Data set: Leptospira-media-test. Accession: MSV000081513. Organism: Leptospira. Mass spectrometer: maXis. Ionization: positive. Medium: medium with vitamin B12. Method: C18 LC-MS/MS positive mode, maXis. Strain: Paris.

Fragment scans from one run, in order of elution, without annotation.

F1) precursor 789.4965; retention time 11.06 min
strong (>30%): 283.265 789.494
medium (5-30%): 89.059 255.236 284.267 311.294
weak (<5%): 83.086 85.102 109.102 133.086 177.106 239.239 251.051 253.045 285.274 295.070 309.283 312.299 339.095 383.122

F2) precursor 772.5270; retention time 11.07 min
strong (>30%): 283.265
medium (5-30%): 255.232 284.267 285.267 311.297 768.981 769.477 769.983
weak (<5%): 95.086 239.241 309.277 393.211 437.238 768.483

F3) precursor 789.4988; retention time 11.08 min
strong (>30%): 283.266 789.494
medium (5-30%): 133.087 251.045 255.234 284.269 309.283 311.297 339.092
weak (<5%): 109.100 239.238 285.266 295.069 296.081 310.284 481.254 618.350 768.476

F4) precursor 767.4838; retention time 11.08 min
strong (>30%): 283.265 767.481
medium (5-30%): 89.062 109.102 123.118 239.241 284.271
weak (<5%): 85.101 253.040 255.231 311.294 649.377 764.012

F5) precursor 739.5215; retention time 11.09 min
strong (>30%): 283.265
medium (5-30%): 133.087 255.231 284.267 311.299
weak (<5%): 87.044 89.060 256.240 283.225 309.282

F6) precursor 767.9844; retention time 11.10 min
strong (>30%): 283.266 767.990
medium (5-30%): 207.019 239.238 251.046 255.234 284.270 311.299 339.093
weak (<5%): 133.085 177.119 295.069 309.281 649.368

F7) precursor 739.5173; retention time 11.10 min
strong (>30%): 283.263
medium (5-30%): 133.087 177.114 255.225 284.267 309.279 311.299
weak (<5%): 95.087 736.480

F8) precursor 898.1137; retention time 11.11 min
strong (>30%): 283.266 309.280
medium (5-30%): 89.060 133.087 177.114 269.247 284.271 297.281 298.285 310.285 311.291 894.083
weak (<5%): 95.085 265.254 283.180 310.240 312.302 331.174 481.261 894.581 895.090 896.561

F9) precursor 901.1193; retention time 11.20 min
strong (>30%): 283.265 297.280 311.297
medium (5-30%): 89.059 133.087 177.109 269.249 284.267 298.284 299.291 309.284 310.280 897.582 898.083 898.592 899.096 899.604
weak (<5%): 134.086 312.294 463.259

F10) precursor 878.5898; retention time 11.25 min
strong (>30%): 283.265 297.280 311.296 878.579
medium (5-30%): 133.088 177.113 269.248 270.246 284.270 298.283 309.284 310.288 875.571 876.059 876.568 877.076
weak (<5%): 89.058 134.092 287.142 375.204

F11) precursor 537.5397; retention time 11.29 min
strong (>30%): 282.281
medium (5-30%): 281.297 283.284 299.308
weak (<5%): 254.250 284.290 300.309 310.315 318.795 336.806 363.792 381.799 426.800 535.329 537.537

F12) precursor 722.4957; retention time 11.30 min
strong (>30%): 495.269 551.331 552.334 607.394 608.398 663.456 664.459
medium (5-30%): 439.206 496.270 609.401 665.461 685.437 686.440
weak (<5%): 283.264 363.173 440.211 497.271 552.267 553.343 610.411

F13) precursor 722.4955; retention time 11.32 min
strong (>30%): 495.271 551.331 552.335 607.394 608.398 663.456 664.461
medium (5-30%): 439.207 496.274 553.333 609.407 665.463 685.437 686.443
weak (<5%): 283.263 440.203 441.218 497.270 578.530 607.283

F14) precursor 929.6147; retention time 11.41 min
strong (>30%): 283.265 311.296 929.608
medium (5-30%): 89.061 133.087 177.113 284.268 312.299 437.235 927.126 927.637
weak (<5%): 99.043 131.068 199.097 287.152 297.282 375.195 393.215 848.554

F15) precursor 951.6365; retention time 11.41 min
strong (>30%): 283.265 311.297
medium (5-30%): 133.088 177.115 284.269 309.282 312.300 393.207 949.143
weak (<5%): 89.060 283.198 437.239 463.263 525.283 569.324 864.076 949.608

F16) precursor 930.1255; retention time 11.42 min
strong (>30%): 283.265 311.297 930.113
medium (5-30%): 133.088 177.114 284.270 312.298
weak (<5%): 89.059 111.047 175.100 297.277 309.281 313.303 375.199 437.238 569.327 849.557 919.621 927.136 927.636 928.136 928.576

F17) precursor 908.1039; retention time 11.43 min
strong (>30%): 283.265 311.296 908.103
medium (5-30%): 133.087 155.074 284.269 312.299
weak (<5%): 89.062 177.114 239.235 267.271 287.150 297.279 331.176 375.204 419.226 481.268 525.267 826.531 905.115 905.616 906.582

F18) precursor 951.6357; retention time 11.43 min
strong (>30%): 283.266 311.296 951.628
medium (5-30%): 133.086 177.114 284.268 312.297 949.141 949.647
weak (<5%): 89.060 134.092 243.122 285.269 287.151 297.284 309.282 331.178 355.323 375.203 463.252 525.289 864.587

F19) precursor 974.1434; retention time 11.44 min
strong (>30%): 283.265 311.296 974.141
medium (5-30%): 133.085 177.113 284.266 312.298 971.662
weak (<5%): 89.061 297.288 309.278 313.296 331.178 463.252 481.261 525.284 615.441 963.161 965.528 971.166 972.156 972.622

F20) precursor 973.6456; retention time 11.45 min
strong (>30%): 283.265 311.296 973.639
medium (5-30%): 133.087 177.112 284.266 312.299 525.299 886.098 971.658
weak (<5%): 89.058 285.273 309.281 313.304 331.180 375.199 437.234 463.254 481.273 569.317 885.587 971.169

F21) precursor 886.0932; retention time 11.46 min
strong (>30%): 283.265 311.297 886.088
medium (5-30%): 133.087 284.268 312.299
weak (<5%): 87.045 89.061 137.060 155.071 177.114 285.265 305.162 309.279 327.289 331.177 375.201 463.257 481.258 525.290 882.581 883.599

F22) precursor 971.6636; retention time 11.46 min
strong (>30%): 283.265 311.296
medium (5-30%): 89.061 133.087 177.111 284.269 309.283 312.301 885.588 886.092 971.663
weak (<5%): 131.072 175.098 243.122 285.275 331.180 375.207 481.271 525.292 569.326 886.590 962.634

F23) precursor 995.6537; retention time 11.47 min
strong (>30%): 283.265 311.297 995.654
medium (5-30%): 133.087 284.271 309.279 312.301 525.291 569.317 908.105 993.162 993.665
weak (<5%): 177.112 243.124 287.151 313.306 331.183 375.207 907.602 908.612 909.116 984.677

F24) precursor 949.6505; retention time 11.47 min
strong (>30%): 283.266 311.296
medium (5-30%): 89.061 133.086 177.111 284.268 312.300 949.648
weak (<5%): 113.061 175.098 239.151 239.236 287.150 305.160 313.303 419.233 437.248 463.265 481.261 507.294 864.077 941.624

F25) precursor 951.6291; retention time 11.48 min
strong (>30%): 283.265 311.296 951.626
medium (5-30%): 133.087 177.114 284.268 312.299
weak (<5%): 89.060 131.071 155.069 225.114 313.303 327.292 375.199 419.234 437.236 481.263 525.292 569.320 949.139 949.650 950.093

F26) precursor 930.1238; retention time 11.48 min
strong (>30%): 283.265 311.296 930.114
medium (5-30%): 133.086 284.268 312.299
weak (<5%): 89.060 95.049 131.071 137.059 177.114 285.270 287.152 349.184 437.238 481.262 525.285 569.325 919.133 927.133 927.641 928.124

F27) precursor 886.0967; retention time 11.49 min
strong (>30%): 283.265 311.296 886.090
medium (5-30%): 133.087 177.110 284.267 312.301
weak (<5%): 89.060 113.062 137.064 175.097 199.095 239.243 261.134 285.276 287.152 307.177 313.305 331.170 375.201 419.230 883.602

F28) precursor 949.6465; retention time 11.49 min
strong (>30%): 283.265 311.296
medium (5-30%): 133.087 177.115 284.268 312.300
weak (<5%): 87.044 89.061 243.122 267.270 285.270 305.159 313.303 375.202 393.212 419.231 463.256 481.269 525.290 569.319 864.067 949.647

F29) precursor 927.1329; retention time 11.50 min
strong (>30%): 283.265 311.296
medium (5-30%): 89.060 133.087 177.114 284.268 312.300 927.130
weak (<5%): 87.044 239.236 243.123 283.180 285.272 287.149 313.309 331.177 375.204 419.225 437.240 463.257 481.270 525.288

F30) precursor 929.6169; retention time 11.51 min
strong (>30%): 283.264 311.296 929.612
medium (5-30%): 133.087 284.268 312.299
weak (<5%): 87.044 89.061 177.113 199.099 239.241 285.273 287.151 313.306 331.180 375.205 419.231 437.238 481.265 525.292 927.121 927.629

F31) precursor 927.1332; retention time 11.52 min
strong (>30%): 283.264 311.296
medium (5-30%): 89.060 133.087 177.112 284.269 312.299
weak (<5%): 87.045 221.141 287.150 313.303 327.201 331.177 375.204 393.212 419.230 437.242 463.258 481.266 525.286 569.317 927.131

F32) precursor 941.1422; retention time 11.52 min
strong (>30%): 283.265 311.296
medium (5-30%): 89.060 133.087 177.111 284.269 312.300 937.089 937.594 938.097
weak (<5%): 221.136 261.136 309.282 313.301 349.185 481.261 525.291 615.450 913.567 924.568 938.597 939.098

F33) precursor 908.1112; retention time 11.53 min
strong (>30%): 283.265 311.296 908.101
medium (5-30%): 133.086 177.113 284.270 312.300
weak (<5%): 87.045 89.060 137.060 175.097 239.237 243.126 285.271 287.147 313.302 331.172 419.230 481.260 569.312 905.621 906.122

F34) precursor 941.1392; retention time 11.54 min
strong (>30%): 283.265 311.296
medium (5-30%): 133.086 177.113 284.269 312.301 937.094 937.593 938.084 938.598
weak (<5%): 89.060 239.240 285.274 287.147 311.226 313.298 349.183 437.241 525.287 631.443 925.077 939.099

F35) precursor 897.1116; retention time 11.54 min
strong (>30%): 283.264 311.297
medium (5-30%): 133.085 284.268 312.300 893.069 893.569 894.065
weak (<5%): 89.060 177.115 243.125 267.272 283.221 285.270 305.160 331.173 349.183 437.244 499.357 525.286 894.567 895.077

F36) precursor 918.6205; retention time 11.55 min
strong (>30%): 283.265 311.297
medium (5-30%): 133.087 284.267 312.298 914.577 915.078 915.576 916.082 916.588
weak (<5%): 89.060 109.101 177.113 267.268 285.269 313.303 349.187 375.198 437.241 525.284 569.317 917.089

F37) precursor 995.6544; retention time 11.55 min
strong (>30%): 283.265 311.297 995.653
medium (5-30%): 133.087 177.112 284.267 312.299 569.313
weak (<5%): 89.061 175.100 221.141 287.148 331.177 349.191 437.245 481.270 525.289 570.323 908.098 969.096 993.174 993.679

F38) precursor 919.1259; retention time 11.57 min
strong (>30%): 283.265 311.296
medium (5-30%): 89.060 133.087 177.113 284.269 312.298 915.083 915.583 916.079
weak (<5%): 239.236 285.270 305.160 309.282 313.302 331.176 375.202 393.213 481.265 525.291 916.584 917.087

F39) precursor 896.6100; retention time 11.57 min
strong (>30%): 283.265 311.296
medium (5-30%): 133.086 284.269 312.301 525.291 892.562 893.061 893.562 894.064
weak (<5%): 89.061 177.113 261.133 267.268 285.272 287.152 305.159 313.302 437.237 481.268 881.531 894.570

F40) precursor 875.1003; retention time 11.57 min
strong (>30%): 283.264 311.295
medium (5-30%): 133.087 284.269 312.302 871.555 872.055
weak (<5%): 155.073 177.117 239.239 261.133 267.270 285.270 313.303 393.210 437.232 481.262 483.367 525.294 871.056 872.554 873.053

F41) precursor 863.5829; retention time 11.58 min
strong (>30%): 283.264 311.295 863.572
medium (5-30%): 133.087 177.116 284.268 312.300
weak (<5%): 87.046 89.059 134.090 137.058 155.071 175.100 239.238 267.272 283.180 287.150 313.307 393.211 419.230 437.234 862.040

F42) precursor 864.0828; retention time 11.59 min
strong (>30%): 283.264 311.296 864.074
medium (5-30%): 133.087 177.113 284.268 312.299
weak (<5%): 89.060 109.104 155.070 157.086 175.099 199.095 285.271 287.153 313.305 331.180 383.119 419.235 437.235 443.376 525.291

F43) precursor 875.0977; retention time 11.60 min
strong (>30%): 283.265 311.296
medium (5-30%): 133.086 284.269 312.299 871.552
weak (<5%): 89.060 177.114 239.237 285.275 313.301 331.184 349.187 393.216 437.234 481.262 525.283 569.310 719.488 871.056 872.051 872.552

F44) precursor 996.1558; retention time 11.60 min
strong (>30%): 283.265 311.295 996.153
medium (5-30%): 89.060 133.087 177.111 284.267 312.300
weak (<5%): 131.075 239.237 285.269 305.161 309.281 313.304 525.287 551.304 569.315 613.342 908.604 958.620 993.187 993.671

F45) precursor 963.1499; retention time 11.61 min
strong (>30%): 283.265 311.296
medium (5-30%): 133.087 177.114 284.268 312.301 959.103 959.602 960.111
weak (<5%): 89.061 175.098 309.277 313.301 331.174 437.237 481.266 525.288 527.393 569.315 639.356 960.593 961.103

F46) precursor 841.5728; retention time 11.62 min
strong (>30%): 283.265 311.296
medium (5-30%): 89.061 133.087 177.113 284.268 312.298
weak (<5%): 85.103 155.069 239.231 243.124 261.133 267.273 285.263 305.158 313.304 314.311 349.195 375.213 463.256 838.543 839.067

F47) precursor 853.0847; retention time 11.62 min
strong (>30%): 283.266 311.296
medium (5-30%): 89.061 133.086 284.270 312.297 849.539 850.043
weak (<5%): 95.083 166.088 243.129 261.129 285.271 287.152 349.187 437.246 438.237 499.368 525.296 837.020 849.035 850.534

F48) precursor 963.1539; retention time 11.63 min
strong (>30%): 283.264 311.295
medium (5-30%): 133.087 177.114 284.270 312.300 959.108 959.595 960.112
weak (<5%): 89.061 137.061 283.188 285.269 287.151 309.280 313.302 481.254 525.286 569.314 613.351 960.612 961.105

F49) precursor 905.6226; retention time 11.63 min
strong (>30%): 283.265 311.297
medium (5-30%): 89.060 133.087 284.268 312.299
weak (<5%): 109.105 175.099 177.113 261.135 267.271 283.179 285.276 287.153 313.302 331.178 437.238 481.264 525.294 526.296 569.324 613.342

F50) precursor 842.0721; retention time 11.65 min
strong (>30%): 283.265 311.296 842.060
medium (5-30%): 133.088 284.268 312.298
weak (<5%): 85.102 89.059 137.059 155.069 175.100 177.114 239.237 268.275 285.269 287.148 313.300 375.201 437.236 481.267 839.552 840.538

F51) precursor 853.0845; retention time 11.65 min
strong (>30%): 283.265 311.297
medium (5-30%): 133.085 284.267 312.298 437.238 481.265 849.034 849.534 850.046 850.545
weak (<5%): 89.060 109.099 123.117 177.111 239.236 349.186 499.365 525.297 527.390 851.039 851.542

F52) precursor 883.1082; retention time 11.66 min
strong (>30%): 283.265 311.296
medium (5-30%): 133.087 284.269 312.301
weak (<5%): 89.060 177.111 243.121 261.135 283.175 283.214 313.304 331.175 375.202 419.232 437.232 455.344 481.269 525.288 569.316 798.033 883.102

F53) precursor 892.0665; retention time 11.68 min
strong (>30%): 283.266 311.295 892.064
medium (5-30%): 133.085 177.112 284.267 312.299 427.154 848.040
weak (<5%): 89.059 239.238 309.280 311.216 339.094 383.120 481.269 847.544 848.544 864.084 888.067 888.559 890.556

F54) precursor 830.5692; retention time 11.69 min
strong (>30%): 283.265 311.296 312.299
medium (5-30%): 133.086 177.114 284.266 285.273 313.299 481.270 826.519 827.021 827.528 828.027 828.516
weak (<5%): 95.088 239.239 267.270 287.151 675.477 785.416 814.505 815.009

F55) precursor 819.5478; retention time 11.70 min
strong (>30%): 283.266 311.296 819.546
medium (5-30%): 284.270 312.299
weak (<5%): 89.060 97.102 133.085 199.097 239.241 268.279 305.157 313.301 525.288 782.464

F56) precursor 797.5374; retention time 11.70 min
strong (>30%): 283.265 311.295 797.531
medium (5-30%): 284.267 312.295
weak (<5%): 133.085 267.271 285.269 794.510 795.536

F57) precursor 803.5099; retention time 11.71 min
strong (>30%): 283.264 311.296 803.510
medium (5-30%): 123.121 207.016 251.043 284.268 295.066 312.301 313.299 800.475

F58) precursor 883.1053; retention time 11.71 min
strong (>30%): 283.264 311.296
medium (5-30%): 89.059 133.084 177.112 284.268 312.300 797.537 798.039
weak (<5%): 199.097 287.149 309.273 313.306 393.207 437.245 481.265 525.294 527.396 569.305 659.473 798.526 858.527

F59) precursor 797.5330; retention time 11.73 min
strong (>30%): 283.265 311.297 797.535
medium (5-30%): 284.265 312.298
weak (<5%): 133.088 177.114 481.263 794.493 795.511

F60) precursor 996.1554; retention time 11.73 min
strong (>30%): 283.264 311.296 996.152
medium (5-30%): 133.086 284.269 312.300
weak (<5%): 113.060 166.091 177.111 349.194 419.223 443.380 455.334 525.289 569.312 631.435 657.338 797.537 908.088 993.145 993.631 994.191
